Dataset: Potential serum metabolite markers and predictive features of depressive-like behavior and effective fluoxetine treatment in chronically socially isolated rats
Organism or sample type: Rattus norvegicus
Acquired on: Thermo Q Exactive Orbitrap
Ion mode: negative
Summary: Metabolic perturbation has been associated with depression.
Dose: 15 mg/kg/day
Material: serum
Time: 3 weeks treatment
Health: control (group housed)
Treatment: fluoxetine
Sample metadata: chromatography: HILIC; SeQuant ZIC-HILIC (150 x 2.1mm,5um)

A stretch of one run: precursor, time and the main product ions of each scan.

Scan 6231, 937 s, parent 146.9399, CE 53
mz_array = { 61.9883, 88.6006, 113.1813, 120.3474, 138.8158 };
intensity_array = { 100, 4, 4, 5, 5 };

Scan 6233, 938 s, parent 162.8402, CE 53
mz_array = { 62.3198, 84.7970, 94.5154, 102.0086, 162.8403 };
intensity_array = { 63, 70, 67, 78, 100 };

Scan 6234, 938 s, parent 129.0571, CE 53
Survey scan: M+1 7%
mz_array = { 59.2515, 74.9941, 85.0666, 102.9900, 124.3857 };
intensity_array = { 49, 86, 61, 100, 56 };

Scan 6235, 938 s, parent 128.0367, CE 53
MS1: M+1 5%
mz_array = { 57.8334, 60.6158, 75.3446, 81.5783, 122.1156, 128.0369 };
intensity_array = { 30, 34, 38, 32, 39, 100 };

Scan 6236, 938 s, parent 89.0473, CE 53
mz_array = { 71.0140, 87.0094 };
intensity_array = { 100, 75 };

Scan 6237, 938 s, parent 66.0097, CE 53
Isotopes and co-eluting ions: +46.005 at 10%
mz_array = { 66.0097 };
intensity_array = { 100 };

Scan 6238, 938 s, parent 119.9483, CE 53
mz_array = { 57.0461, 61.9883, 66.9270, 104.8506, 113.9798 };
intensity_array = { 18, 100, 18, 21, 24 };

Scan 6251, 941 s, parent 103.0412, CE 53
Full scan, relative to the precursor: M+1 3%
mz_array = { 51.9041, 57.0345, 59.0138, 73.0297, 103.0413 };
intensity_array = { 19, 52, 83, 79, 100 };

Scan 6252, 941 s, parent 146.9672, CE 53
mz_array = { 61.9882, 87.9262 };
intensity_array = { 100, 5 };

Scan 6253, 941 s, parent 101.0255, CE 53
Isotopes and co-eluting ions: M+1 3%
mz_array = { 73.0295, 92.3189, 101.0255 };
intensity_array = { 100, 43, 66 };

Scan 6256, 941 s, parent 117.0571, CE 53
mz_array = { 62.9820, 71.0504, 73.0294, 99.9268 };
intensity_array = { 28, 49, 47, 100 };

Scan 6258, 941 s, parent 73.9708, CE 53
mz_array = { 51.0508, 53.3031, 62.1182, 64.9641, 71.8534 };
intensity_array = { 76, 77, 82, 91, 100 };

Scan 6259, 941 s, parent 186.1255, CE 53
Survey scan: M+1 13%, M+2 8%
mz_array = { 53.5948, 61.8747, 63.1524, 72.1221, 91.3184, 113.1843, 121.9393, 135.2435, 174.3619 };
intensity_array = { 73, 97, 76, 80, 99, 95, 100, 83, 90 };

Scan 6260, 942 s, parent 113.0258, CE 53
mz_array = { 50.0235, 56.9669, 68.9958, 79.9182 };
intensity_array = { 14, 12, 100, 17 };

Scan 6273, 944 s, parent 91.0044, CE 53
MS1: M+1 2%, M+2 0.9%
mz_array = { 50.6531, 67.0485, 70.4004, 70.7935 };
intensity_array = { 87, 89, 100, 92 };

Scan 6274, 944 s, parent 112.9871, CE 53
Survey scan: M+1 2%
mz_array = { 52.0750, 67.8997, 68.9959, 93.9436 };
intensity_array = { 15, 16, 100, 15 };

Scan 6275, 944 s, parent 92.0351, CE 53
mz_array = { 50.9779, 59.5084, 61.2411, 68.7541, 82.5001, 89.6049, 92.0351 };
intensity_array = { 9, 9, 9, 10, 10, 10, 100 };

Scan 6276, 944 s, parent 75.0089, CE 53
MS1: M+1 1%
mz_array = { 52.3989, 55.0859, 59.1373, 75.0091 };
intensity_array = { 13, 12, 11, 100 };

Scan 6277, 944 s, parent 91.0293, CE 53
mz_array = { 55.7477, 63.6824, 70.1929, 71.0639, 75.2074, 91.0297 };
intensity_array = { 24, 24, 24, 29, 25, 100 };

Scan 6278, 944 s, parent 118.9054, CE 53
mz_array = { 69.4399, 69.5898, 72.3171, 73.8730, 86.9040, 90.6821 };
intensity_array = { 73, 85, 74, 79, 100, 75 };

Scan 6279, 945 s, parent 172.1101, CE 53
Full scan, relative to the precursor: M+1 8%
mz_array = { 61.9882, 99.9266, 115.8794, 172.1104 };
intensity_array = { 23, 36, 21, 100 };

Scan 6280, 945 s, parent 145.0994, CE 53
mz_array = { 54.4456, 71.2833, 75.0867, 95.6776, 103.8867, 114.8028, 119.7326, 145.0996 };
intensity_array = { 43, 55, 68, 63, 52, 59, 57, 100 };

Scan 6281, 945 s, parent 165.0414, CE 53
mz_array = { 56.9862, 61.3956, 66.2349, 139.8775 };
intensity_array = { 61, 69, 71, 100 };

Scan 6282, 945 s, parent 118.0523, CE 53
mz_array = { 54.9790, 74.0249, 84.8692, 90.0619 };
intensity_array = { 65, 100, 87, 83 };

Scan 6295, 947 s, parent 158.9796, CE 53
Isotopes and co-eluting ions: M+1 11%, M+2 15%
mz_array = { 63.1886, 66.2747, 87.6895, 91.9742, 102.9898, 130.9848 };
intensity_array = { 7, 7, 8, 11, 100, 89 };

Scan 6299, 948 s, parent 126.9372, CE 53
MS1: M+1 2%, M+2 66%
mz_array = { 53.5369, 54.3801, 66.2596, 71.2053, 73.0524, 82.9467, 108.6545, 125.3141 };
intensity_array = { 49, 49, 61, 66, 52, 100, 58, 61 };

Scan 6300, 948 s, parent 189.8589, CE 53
mz_array = { 52.9644, 53.9290, 61.9882, 118.9737, 143.8665, 144.8793, 161.8771, 184.8943 };
intensity_array = { 19, 19, 100, 27, 77, 23, 39, 22 };

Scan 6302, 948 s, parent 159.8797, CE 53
mz_array = { 53.3748, 73.3152, 76.8475, 131.9853, 141.8693, 145.6384 };
intensity_array = { 46, 68, 54, 100, 83, 61 };

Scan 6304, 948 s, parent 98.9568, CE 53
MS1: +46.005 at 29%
mz_array = { 59.9747, 81.9536, 98.9569 };
intensity_array = { 5, 25, 100 };

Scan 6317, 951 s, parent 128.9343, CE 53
mz_array = { 54.5553, 62.9459, 75.2307, 97.4866, 99.6076, 117.1244 };
intensity_array = { 83, 98, 82, 100, 87, 95 };

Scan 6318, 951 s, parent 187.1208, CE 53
mz_array = { 61.9885, 115.0223, 145.0997, 181.0828 };
intensity_array = { 32, 72, 100, 35 };

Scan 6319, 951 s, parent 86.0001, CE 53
mz_array = { 52.4452, 59.1292, 59.4691, 78.5222, 82.1259, 86.0003 };
intensity_array = { 29, 32, 40, 31, 33, 100 };

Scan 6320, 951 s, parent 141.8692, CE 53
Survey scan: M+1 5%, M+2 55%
mz_array = { 57.0154, 62.0026, 85.0837, 120.9681 };
intensity_array = { 89, 97, 100, 86 };

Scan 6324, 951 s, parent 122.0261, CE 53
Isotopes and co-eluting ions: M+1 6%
mz_array = { 56.9654, 83.0797, 94.0305, 94.6968 };
intensity_array = { 72, 69, 100, 71 };

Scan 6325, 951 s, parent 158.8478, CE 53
mz_array = { 52.5962, 53.2123, 60.7758, 62.6134, 79.6917, 102.9899, 130.9847, 132.1995, 135.6204, 149.7506, 156.5769 };
intensity_array = { 11, 11, 11, 9, 12, 100, 81, 10, 11, 11, 11 };

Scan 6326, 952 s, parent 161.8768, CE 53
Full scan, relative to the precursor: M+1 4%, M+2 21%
mz_array = { 76.4498, 82.8739, 88.8439, 115.8589, 120.6825, 128.4795 };
intensity_array = { 96, 95, 86, 90, 89, 100 };

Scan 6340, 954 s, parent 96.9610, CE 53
mz_array = { 79.9577, 96.9610 };
intensity_array = { 30, 100 };

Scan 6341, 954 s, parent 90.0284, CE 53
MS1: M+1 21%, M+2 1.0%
mz_array = { 54.5666, 66.3598, 75.0923, 87.4617, 90.0285 };
intensity_array = { 4, 5, 4, 4, 100 };

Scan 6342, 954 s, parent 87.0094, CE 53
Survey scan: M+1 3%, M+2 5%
mz_array = { 50.1516, 68.3300, 74.7362, 87.0095 };
intensity_array = { 23, 20, 21, 100 };

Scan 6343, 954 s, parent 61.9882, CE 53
mz_array = { 61.9883 };
intensity_array = { 100 };

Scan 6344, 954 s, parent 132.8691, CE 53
mz_array = { 56.5757, 59.2276, 66.7057, 70.4177, 91.9760, 105.5741, 124.8180, 132.8689 };
intensity_array = { 15, 15, 16, 17, 27, 20, 20, 100 };

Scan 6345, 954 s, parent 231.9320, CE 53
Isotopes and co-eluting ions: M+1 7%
mz_array = { 53.9891, 54.5509, 58.8294, 99.9273, 113.7108, 127.9946 };
intensity_array = { 51, 62, 61, 98, 73, 100 };

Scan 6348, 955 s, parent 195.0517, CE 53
mz_array = { 136.1615, 145.5586, 165.5623, 186.7709 };
intensity_array = { 86, 80, 100, 96 };

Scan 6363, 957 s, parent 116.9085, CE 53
mz_array = { 71.0503, 91.9768, 99.9269 };
intensity_array = { 30, 21, 100 };

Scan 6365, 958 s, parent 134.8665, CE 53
mz_array = { 57.0212, 75.0091, 123.8806, 134.8669 };
intensity_array = { 19, 32, 20, 100 };

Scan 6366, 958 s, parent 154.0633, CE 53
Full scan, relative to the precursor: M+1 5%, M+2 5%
mz_array = { 72.0094, 93.0466, 104.8960, 137.0369, 154.0635 };
intensity_array = { 20, 100, 19, 25, 57 };

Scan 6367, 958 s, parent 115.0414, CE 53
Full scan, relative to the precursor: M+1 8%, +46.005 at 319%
mz_array = { 61.0235, 73.4603, 80.0176, 84.7748, 97.2516, 98.8280 };
intensity_array = { 82, 81, 89, 77, 78, 100 };

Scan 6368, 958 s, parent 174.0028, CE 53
mz_array = { 61.9883, 77.9908, 99.9269, 149.1464 };
intensity_array = { 100, 14, 18, 16 };

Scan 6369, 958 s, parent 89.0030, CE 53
mz_array = { 71.0139, 72.9932, 87.0094 };
intensity_array = { 100, 21, 68 };

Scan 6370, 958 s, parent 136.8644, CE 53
mz_array = { 57.6266, 59.4275, 66.8568, 78.0322, 78.3572, 93.0355, 104.8208, 113.5905, 136.8641 };
intensity_array = { 23, 24, 22, 23, 25, 100, 24, 29, 34 };

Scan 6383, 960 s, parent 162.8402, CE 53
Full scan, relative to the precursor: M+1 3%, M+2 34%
mz_array = { 50.9312, 100.0577, 120.0400, 162.8402 };
intensity_array = { 14, 48, 17, 100 };

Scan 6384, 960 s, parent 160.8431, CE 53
mz_array = { 65.9071, 73.0297, 85.0298, 100.0968, 116.8783, 157.0046, 160.8431 };
intensity_array = { 26, 49, 36, 24, 27, 34, 100 };

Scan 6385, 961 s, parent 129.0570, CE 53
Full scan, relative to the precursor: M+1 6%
mz_array = { 51.2100, 64.2377, 76.1781, 91.9750, 99.2361 };
intensity_array = { 57, 60, 74, 100, 68 };

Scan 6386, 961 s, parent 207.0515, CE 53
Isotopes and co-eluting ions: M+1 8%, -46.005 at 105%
mz_array = { 65.9738, 66.3544, 71.4639, 88.3705, 105.2414, 132.4127 };
intensity_array = { 86, 84, 84, 84, 91, 100 };

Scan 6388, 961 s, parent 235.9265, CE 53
mz_array = { 56.6650, 57.4776, 63.0555, 124.5980, 128.9031 };
intensity_array = { 81, 81, 88, 99, 100 };

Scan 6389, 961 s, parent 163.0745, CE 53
mz_array = { 72.0347, 78.0824, 86.0462, 87.0548, 100.0579, 114.0402, 145.0510, 163.0745 };
intensity_array = { 33, 25, 41, 31, 92, 26, 39, 100 };

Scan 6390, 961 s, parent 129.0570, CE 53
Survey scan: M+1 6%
mz_array = { 53.2846, 74.9940, 85.0666, 103.4911 };
intensity_array = { 62, 80, 100, 81 };

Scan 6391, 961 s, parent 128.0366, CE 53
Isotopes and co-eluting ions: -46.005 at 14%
mz_array = { 56.8964, 69.8945, 94.1304, 128.0367 };
intensity_array = { 32, 36, 47, 100 };

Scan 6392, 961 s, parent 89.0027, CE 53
mz_array = { 71.0139, 87.0095 };
intensity_array = { 100, 75 };

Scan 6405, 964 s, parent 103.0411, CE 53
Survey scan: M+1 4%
mz_array = { 57.0343, 59.0137, 73.0295, 103.0412 };
intensity_array = { 35, 100, 53, 94 };

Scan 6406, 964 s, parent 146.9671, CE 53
mz_array = { 61.9883, 87.0100, 87.9257, 102.9500 };
intensity_array = { 100, 25, 23, 31 };

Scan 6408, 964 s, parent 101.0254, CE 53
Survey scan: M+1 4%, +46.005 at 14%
mz_array = { 59.0136, 68.9845, 73.0297, 91.9743, 95.1054, 101.0255 };
intensity_array = { 100, 58, 83, 87, 57, 100 };

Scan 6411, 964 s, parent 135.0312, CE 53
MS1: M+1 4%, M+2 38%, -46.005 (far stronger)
mz_array = { 75.0090, 90.0848, 99.0917, 135.0315 };
intensity_array = { 100, 27, 36, 43 };

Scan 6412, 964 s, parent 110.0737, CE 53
mz_array = { 55.7787, 80.0385, 81.0461, 103.4252, 110.0738 };
intensity_array = { 24, 42, 36, 33, 100 };

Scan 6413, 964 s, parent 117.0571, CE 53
mz_array = { 53.0504, 56.9306, 73.0297, 99.9269, 117.0572 };
intensity_array = { 28, 36, 100, 68, 62 };

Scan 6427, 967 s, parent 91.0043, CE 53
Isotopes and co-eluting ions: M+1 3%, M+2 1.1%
mz_array = { 58.6192, 62.8836, 64.7108, 67.4960 };
intensity_array = { 95, 89, 100, 82 };

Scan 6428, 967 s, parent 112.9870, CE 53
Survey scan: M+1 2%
mz_array = { 60.9748, 61.9240, 68.9958, 85.0301, 91.9753 };
intensity_array = { 12, 12, 100, 15, 22 };

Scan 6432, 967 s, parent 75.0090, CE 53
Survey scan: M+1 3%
mz_array = { 51.2458, 52.3552, 72.9933, 75.0090 };
intensity_array = { 8, 8, 12, 100 };

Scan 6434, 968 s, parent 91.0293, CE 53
mz_array = { 51.0781, 62.0616, 84.0496, 87.0448, 89.0712, 91.0296 };
intensity_array = { 22, 20, 24, 28, 24, 100 };

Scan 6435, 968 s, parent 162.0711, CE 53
mz_array = { 72.0342, 91.9733, 91.9786, 99.0544, 100.0578, 144.0472, 151.1115, 162.0715 };
intensity_array = { 27, 48, 25, 71, 43, 40, 28, 100 };

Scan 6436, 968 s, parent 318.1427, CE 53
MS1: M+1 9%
mz_array = { 91.9765, 93.0466, 135.0337, 154.0640, 163.0749 };
intensity_array = { 45, 36, 30, 58, 100 };

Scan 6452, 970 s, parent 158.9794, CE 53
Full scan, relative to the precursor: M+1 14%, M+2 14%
mz_array = { 102.9897, 107.3755, 130.9848 };
intensity_array = { 100, 29, 90 };

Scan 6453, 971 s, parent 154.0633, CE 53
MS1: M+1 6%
mz_array = { 66.4703, 90.4271, 91.9736, 93.0466, 140.9503 };
intensity_array = { 27, 30, 51, 100, 33 };

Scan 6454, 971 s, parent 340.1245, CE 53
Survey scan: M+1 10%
mz_array = { 93.0467, 131.0126, 183.0151, 193.9435, 204.2006, 209.0421, 272.3079 };
intensity_array = { 84, 81, 79, 84, 81, 79, 100 };
